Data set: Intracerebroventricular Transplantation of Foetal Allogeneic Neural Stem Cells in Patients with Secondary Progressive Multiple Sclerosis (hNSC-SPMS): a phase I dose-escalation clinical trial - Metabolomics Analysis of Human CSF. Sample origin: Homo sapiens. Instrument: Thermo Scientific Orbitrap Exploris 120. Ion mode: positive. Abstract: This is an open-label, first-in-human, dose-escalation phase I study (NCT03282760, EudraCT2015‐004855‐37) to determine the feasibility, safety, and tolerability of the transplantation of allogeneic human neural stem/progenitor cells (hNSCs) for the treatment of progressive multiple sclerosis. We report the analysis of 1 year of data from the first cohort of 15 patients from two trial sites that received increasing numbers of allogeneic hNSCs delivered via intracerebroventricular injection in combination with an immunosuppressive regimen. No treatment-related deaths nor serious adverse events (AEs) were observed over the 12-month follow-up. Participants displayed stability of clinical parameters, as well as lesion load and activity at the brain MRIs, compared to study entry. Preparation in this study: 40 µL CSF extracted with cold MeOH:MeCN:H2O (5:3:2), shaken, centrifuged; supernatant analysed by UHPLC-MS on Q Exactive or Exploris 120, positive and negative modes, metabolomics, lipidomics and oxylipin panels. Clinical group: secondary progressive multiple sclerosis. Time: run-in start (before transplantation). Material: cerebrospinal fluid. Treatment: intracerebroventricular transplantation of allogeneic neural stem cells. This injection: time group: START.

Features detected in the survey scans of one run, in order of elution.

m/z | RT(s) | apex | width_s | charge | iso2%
245.2111 | 121 | 7.2e4 | 4 | - | -
315.1777 | 121 | 7.2e4 | 1 | - | -
668.1776 | 121 | 5.8e4 | 24 | - | -
383.2405 | 121 | 4.2e4 | 1 | - | -
253.1431 | 121 | 3.7e4 | 1 | - | -
161.0813 | 121 | 3.8e5 | 1 | - | -
130.5217 | 121 | 1.4e5 | 14 | - | -
185.1536 | 121 | 4.7e4 | 2 | - | -
311.1466 | 121 | 4.2e4 | 4 | - | -
109.0226 | 122 | 3.9e5 | 15 | - | -
239.0890 | 122 | 1.7e5 | 1 | - | -
199.1304 | 122 | 1.7e5 | 1 | - | -
521.1358 | 122 | 1.1e5 | 22 | - | -
595.2225 | 122 | 9.6e4 | 7 | - | -
397.3245 | 122 | 8.7e4 | 10 | - | -
186.1308 | 122 | 3.1e5 | 9 | - | -
263.1254 | 122 | 1.6e5 | 1 | - | -
389.1119 | 122 | 1.1e5 | 17 | 1 | -
453.1886 | 122 | 7.0e4 | 2 | - | -
85.0761 | 122 | 6.8e4 | 2 | - | -
214.2529 | 122 | 5.8e4 | 2 | - | -
258.1700 | 122 | 5.2e4 | 1 | - | -
427.2207 | 122 | 5.0e4 | 16 | - | -
323.1832 | 122 | 4.7e4 | 3 | - | -
279.0393 | 122 | 5.5e5 | 1 | - | -
227.2005 | 122 | 2.8e5 | 1 | - | -
629.1956 | 122 | 2.5e5 | 14 | - | -
213.1418 | 122 | 1.9e5 | 10 | - | -
267.1928 | 122 | 1.1e5 | 2 | - | -
321.1672 | 122 | 8.7e4 | 4 | - | -
253.0753 | 122 | 8.6e4 | 1 | - | -
631.1926 | 122 | 7.6e4 | 15 | - | -
339.1414 | 122 | 4.8e4 | 2 | - | -
508.8568 | 122 | 4.7e4 | 5 | - | -
538.1449 | 123 | 5.7e5 | 7 | 1 | 28
415.0523 | 123 | 5.0e5 | 2 | 1 | 17
357.0493 | 123 | 2.4e5 | 2 | 1 | 19
338.2666 | 123 | 1.3e5 | 1 | - | -
804.2647 | 123 | 8.9e4 | 7 | - | -
237.1459 | 123 | 7.3e4 | 1 | - | -
215.1641 | 123 | 6.6e4 | 1 | - | -
179.1430 | 123 | 4.4e4 | 2 | - | -
596.2235 | 123 | 4.2e4 | 6 | - | -
797.1622 | 123 | 2.8e5 | 9 | - | -
240.2322 | 123 | 2.1e5 | 1 | - | -
311.1829 | 123 | 1.7e5 | 2 | - | -
265.1409 | 123 | 9.7e4 | 2 | - | -
271.1904 | 123 | 8.2e4 | 1 | - | -
800.1604 | 123 | 8.2e4 | 9 | 1 | -
447.2928 | 123 | 7.5e4 | 1 | - | -
703.5754 | 123 | 7.5e4 | 11 | 1 | -
243.1592 | 123 | 7.2e4 | 2 | - | -
258.2064 | 123 | 6.3e4 | 1 | - | -
155.9934 | 123 | 4.9e4 | 4 | - | -
806.2624 | 123 | 4.8e4 | 7 | - | -
275.2581 | 123 | 3.9e4 | 2 | - | -
112.5195 | 123 | 3.7e4 | 1 | - | -
341.2618 | 123 | 3.7e4 | 4 | - | -
225.1485 | 123 | 3.6e4 | 5 | - | -
209.1536 | 123 | 4.8e5 | 1 | - | -
236.1621 | 123 | 2.6e5 | 1 | - | -
214.1801 | 123 | 2.0e5 | 1 | - | -
544.1004 | 123 | 1.3e5 | 7 | - | -
522.1187 | 123 | 1.2e5 | 6 | - | -
293.1722 | 123 | 8.0e4 | 3 | - | -
786.6015 | 123 | 6.4e4 | 12 | - | -
351.2142 | 123 | 4.8e4 | 11 | - | -
233.1147 | 123 | 4.6e4 | 2 | - | -
362.8530 | 123 | 3.7e4 | 5 | - | -
519.1391 | 123 | 4.1e5 | 25 | - | -
294.0751 | 123 | 2.4e5 | 1 | - | -
272.0931 | 123 | 1.6e5 | 1 | - | -
249.1460 | 123 | 5.5e4 | 4 | - | -
311.2198 | 123 | 5.4e4 | 12 | - | -
541.1418 | 123 | 5.4e4 | 7 | - | -
335.1831 | 123 | 3.8e4 | 7 | - | -
375.2118 | 124 | 5.0e5 | 2 | 1 | -
743.1936 | 124 | 1.9e5 | 11 | - | -
287.2218 | 124 | 1.0e5 | 1 | - | -
277.2162 | 124 | 1.0e5 | 2 | - | -
785.6535 | 124 | 1.0e5 | 11 | - | -
397.3327 | 124 | 9.2e4 | 6 | - | -
411.1885 | 124 | 7.7e4 | 2 | - | -
426.1941 | 124 | 6.9e4 | 1 | - | -
393.3301 | 124 | 6.4e4 | 5 | 2 | -
746.6065 | 124 | 5.8e4 | 13 | - | -
815.6922 | 124 | 5.7e4 | 11 | - | -
125.0962 | 124 | 5.7e4 | 2 | - | -
787.6690 | 124 | 5.1e4 | 13 | - | -
302.3054 | 124 | 3.8e5 | 1 | - | -
813.6853 | 124 | 2.9e5 | 12 | - | -
213.6004 | 124 | 2.5e5 | 2 | - | -
277.1282 | 124 | 2.2e5 | 1 | - | -
443.1993 | 124 | 1.6e5 | 2 | 1 | -
511.1870 | 124 | 1.4e5 | 2 | - | -
318.3003 | 124 | 1.1e5 | 2 | - | -
185.1172 | 124 | 1.0e5 | 2 | - | -
579.1743 | 124 | 9.5e4 | 1 | - | -
385.1673 | 124 | 9.2e4 | 1 | - | -
647.1620 | 124 | 7.0e4 | 1 | - | -
